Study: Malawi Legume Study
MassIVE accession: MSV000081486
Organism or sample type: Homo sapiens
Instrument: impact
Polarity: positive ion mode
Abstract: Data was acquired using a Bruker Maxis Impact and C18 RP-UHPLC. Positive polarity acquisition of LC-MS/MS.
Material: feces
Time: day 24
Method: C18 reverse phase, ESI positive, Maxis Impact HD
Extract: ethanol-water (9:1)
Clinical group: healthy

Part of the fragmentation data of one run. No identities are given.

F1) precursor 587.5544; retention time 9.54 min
90.979 1010,
216.921 718,
226.949 1864,
352.889 874,
445.310 679,
570.524 738,
584.064 1165,
584.395 971,
584.732 1650,
587.550 10000

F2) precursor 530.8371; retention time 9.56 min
90.978 919,
158.963 2788,
200.950 433,
209.115 258,
226.951 10000,
227.018 243,
252.832 266,
294.938 372,
362.927 471,
363.192 312

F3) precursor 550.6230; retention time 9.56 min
90.975 590,
107.968 434,
127.034 345,
156.950 345,
158.964 311,
185.890 300,
211.146 389,
216.921 567,
298.352 1212,
550.627 10000

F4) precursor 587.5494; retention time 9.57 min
169.217 824,
184.891 1007,
216.923 892,
226.950 2197,
328.948 755,
352.811 1007,
352.899 1327,
449.388 1099,
585.612 938,
587.546 10000

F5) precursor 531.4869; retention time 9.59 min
90.977 1448,
158.963 2585,
190.905 311,
226.951 8677,
243.947 340,
252.877 428,
256.965 544,
362.928 709,
429.115 311,
531.486 10000

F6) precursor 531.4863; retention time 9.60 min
90.978 1313,
158.964 2651,
184.892 419,
226.912 435,
226.950 8838,
258.956 403,
326.892 309,
362.926 562,
488.779 388,
531.484 10000

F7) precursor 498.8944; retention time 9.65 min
90.978 4216,
158.961 3838,
184.888 1000,
195.979 865,
226.953 10000,
273.115 892,
297.000 811,
326.884 838,
362.917 1108,
363.891 784

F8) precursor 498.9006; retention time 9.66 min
90.979 1440,
158.962 2224,
184.890 1456,
226.952 10000,
227.952 640,
252.874 736,
294.939 1056,
362.923 1920,
496.834 816,
497.236 640

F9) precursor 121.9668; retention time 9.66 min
121.965 10000,
122.060 660,
122.133 660

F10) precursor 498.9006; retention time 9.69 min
90.976 3704,
98.100 957,
101.069 1759,
140.065 988,
158.964 4968,
184.888 3240,
226.951 10000,
252.877 1019,
362.930 2377,
496.316 864

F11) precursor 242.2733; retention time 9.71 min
85.102 7223,
107.967 10000,
142.158 7502,
166.902 6948,
175.030 8610,
175.950 5836,
195.122 7223,
205.127 6112,
215.128 5836,
216.113 6669

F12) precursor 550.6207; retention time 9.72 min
148.999 365,
158.965 553,
197.022 409,
211.153 365,
216.932 863,
226.953 453,
243.938 941,
298.348 797,
299.353 498,
550.629 10000

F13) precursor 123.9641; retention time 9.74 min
80.049 6193,
83.060 7622,
84.056 6671,
107.063 7622,
115.962 5478,
116.976 6193,
123.962 10000

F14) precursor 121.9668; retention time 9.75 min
121.967 10000,
122.073 804,
122.095 670

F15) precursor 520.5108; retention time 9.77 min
90.979 2260,
158.965 1578,
190.908 1270,
216.919 2415,
226.952 2291,
264.269 10000,
265.273 1300,
282.277 3838,
298.351 1177,
517.353 1362

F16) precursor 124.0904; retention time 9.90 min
83.061 195,
116.970 105,
124.087 10000

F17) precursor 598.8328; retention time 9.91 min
90.978 2720,
96.087 690,
158.962 4810,
226.953 10000,
294.942 1801,
326.911 843,
336.923 996,
362.924 6377,
430.906 1973,
595.375 900

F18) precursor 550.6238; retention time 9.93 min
107.965 279,
216.898 207,
216.922 570,
218.922 324,
226.954 531,
243.936 253,
298.343 1057,
411.810 227,
547.785 240,
550.631 10000

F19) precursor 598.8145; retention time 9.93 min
90.977 1501,
152.964 1015,
158.964 3635,
226.951 10000,
294.940 930,
358.941 1015,
362.925 2495,
482.759 634,
595.470 656,
596.586 740

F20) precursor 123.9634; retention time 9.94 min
83.052 1903,
123.964 10000

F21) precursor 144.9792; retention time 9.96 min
103.955 202,
119.978 108,
121.933 123,
121.965 10000,
122.965 523,
123.965 620,
131.961 1331,
144.981 1963

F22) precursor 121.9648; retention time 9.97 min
80.939 892,
103.956 460,
121.965 10000

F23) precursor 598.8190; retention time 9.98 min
90.977 3833,
158.964 6787,
200.951 907,
226.952 10000,
263.964 829,
294.311 777,
294.943 2590,
362.918 2202,
391.002 958,
430.917 1373

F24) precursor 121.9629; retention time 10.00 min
80.940 399,
121.965 10000

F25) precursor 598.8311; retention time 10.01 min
90.978 839,
158.963 3860,
173.090 671,
184.887 490,
226.951 10000,
235.953 475,
314.280 532,
326.912 504,
362.922 1189,
430.912 1917

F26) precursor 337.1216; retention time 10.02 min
80.947 6278,
115.966 4905,
135.005 10000,
200.976 5687,
203.060 5099,
219.096 6865,
268.956 5492,
270.002 4512,
319.245 3923,
322.113 4313

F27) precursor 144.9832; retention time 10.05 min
121.966 10000,
123.963 623,
131.961 1072,
134.966 190,
144.982 3765

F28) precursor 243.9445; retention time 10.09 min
86.106 455,
90.975 1458,
107.968 601,
148.089 401,
158.964 565,
176.153 474,
184.982 474,
198.005 583,
235.889 547,
242.283 10000

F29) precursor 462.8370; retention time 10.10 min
90.977 5186,
120.990 751,
140.072 471,
158.964 7593,
161.017 471,
226.951 10000,
227.939 489,
256.910 646,
256.962 1117,
326.875 786

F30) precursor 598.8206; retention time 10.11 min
90.976 1693,
158.963 5781,
226.950 10000,
227.955 1118,
294.938 1438,
362.928 9268,
394.880 1054,
430.916 3035,
443.080 895,
465.012 958

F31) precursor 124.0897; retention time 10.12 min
83.059 99,
84.044 76,
124.086 10000

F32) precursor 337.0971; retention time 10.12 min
90.977 1238,
135.001 2190,
158.970 667,
169.037 786,
204.984 643,
207.214 619,
270.976 1095,
335.163 1143,
335.185 1047,
337.102 10000

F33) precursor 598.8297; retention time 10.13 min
90.975 935,
158.964 2428,
185.023 481,
200.953 1416,
226.950 10000,
283.264 416,
294.935 857,
362.926 2571,
394.890 442,
430.919 1117

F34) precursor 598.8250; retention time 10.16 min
90.976 1652,
158.963 2217,
226.952 10000,
294.936 1875,
326.881 863,
336.933 580,
362.924 4404,
363.930 759,
430.919 1592,
431.914 595

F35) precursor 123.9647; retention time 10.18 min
83.059 1969,
84.045 745,
96.078 612,
118.135 825,
123.964 10000

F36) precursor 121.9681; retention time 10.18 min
83.058 480,
98.952 560,
121.967 10000

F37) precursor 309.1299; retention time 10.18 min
90.978 3999,
162.998 1379,
174.934 1379,
174.990 655,
216.873 655,
240.896 931,
243.939 724,
251.117 724,
307.271 759,
309.130 10000

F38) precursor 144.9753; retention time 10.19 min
103.956 261,
121.966 10000,
122.967 390,
123.965 409,
131.961 1401,
133.958 133

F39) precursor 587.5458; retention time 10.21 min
90.975 927,
158.963 1691,
216.931 728,
217.082 637,
226.921 564,
226.950 1437,
352.897 1036,
380.923 618,
514.081 582,
587.548 10000

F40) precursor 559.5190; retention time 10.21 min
90.975 1807,
158.964 6870,
165.973 1454,
216.922 2644,
226.950 6299,
286.985 2070,
354.975 1851,
420.884 1542,
487.560 1542,
559.516 10000

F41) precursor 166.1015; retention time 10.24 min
107.058 515,
124.085 4939,
125.080 1091,
126.085 1000,
148.092 1818,
166.100 10000

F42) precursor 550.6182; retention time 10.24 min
158.963 2753,
191.023 3119,
226.953 2478,
253.835 3210,
298.347 10000,
299.364 3760,
329.020 3028,
431.278 2753,
461.976 2844,
487.128 2385

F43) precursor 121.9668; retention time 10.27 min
80.941 512,
105.071 548,
121.966 10000

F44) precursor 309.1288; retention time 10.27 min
107.968 1270,
154.989 805,
158.964 836,
172.982 959,
173.026 774,
174.011 959,
175.032 1053,
268.299 898,
307.111 959,
309.130 10000

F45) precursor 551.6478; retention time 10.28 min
226.952 2739,
242.289 956,
251.130 1043,
298.346 10000,
300.989 1130,
345.232 956,
418.976 956,
482.901 956,
513.033 1217,
530.957 999

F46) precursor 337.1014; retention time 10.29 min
124.087 688,
132.983 1348,
134.997 599,
255.283 569,
268.997 1227,
269.048 659,
269.077 958,
294.266 1048,
335.143 659,
337.104 10000

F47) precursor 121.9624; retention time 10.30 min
121.073 363,
121.859 726,
121.966 10000,
122.100 1111

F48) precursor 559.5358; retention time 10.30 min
90.977 7612,
118.149 3806,
134.143 3915,
158.968 6525,
169.033 4131,
200.953 5437,
216.987 3154,
226.956 10000,
284.994 3044,
353.143 3698

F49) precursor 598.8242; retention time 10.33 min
90.977 1376,
158.962 3328,
226.951 10000,
227.953 662,
294.939 993,
324.892 610,
362.926 3328,
363.922 767,
430.910 819,
566.367 645

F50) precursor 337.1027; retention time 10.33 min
132.985 761,
169.034 831,
200.949 1072,
207.005 554,
209.082 969,
270.969 865,
271.056 554,
337.103 10000

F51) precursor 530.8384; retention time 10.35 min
90.978 2067,
120.991 388,
158.966 2876,
200.947 336,
210.955 294,
211.098 336,
226.851 367,
226.950 10000,
227.948 609,
228.950 462

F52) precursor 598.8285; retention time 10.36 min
90.977 2012,
158.963 4077,
200.954 1918,
226.951 10000,
227.098 764,
294.926 1006,
362.928 4077,
430.914 1229,
464.982 745,
596.456 782

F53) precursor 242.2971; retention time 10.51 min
85.101 10000,
90.976 7829,
107.971 2771,
158.957 2409,
172.983 3976,
199.208 2529,
210.939 3011,
220.998 2891,
227.101 2529,
227.132 2771
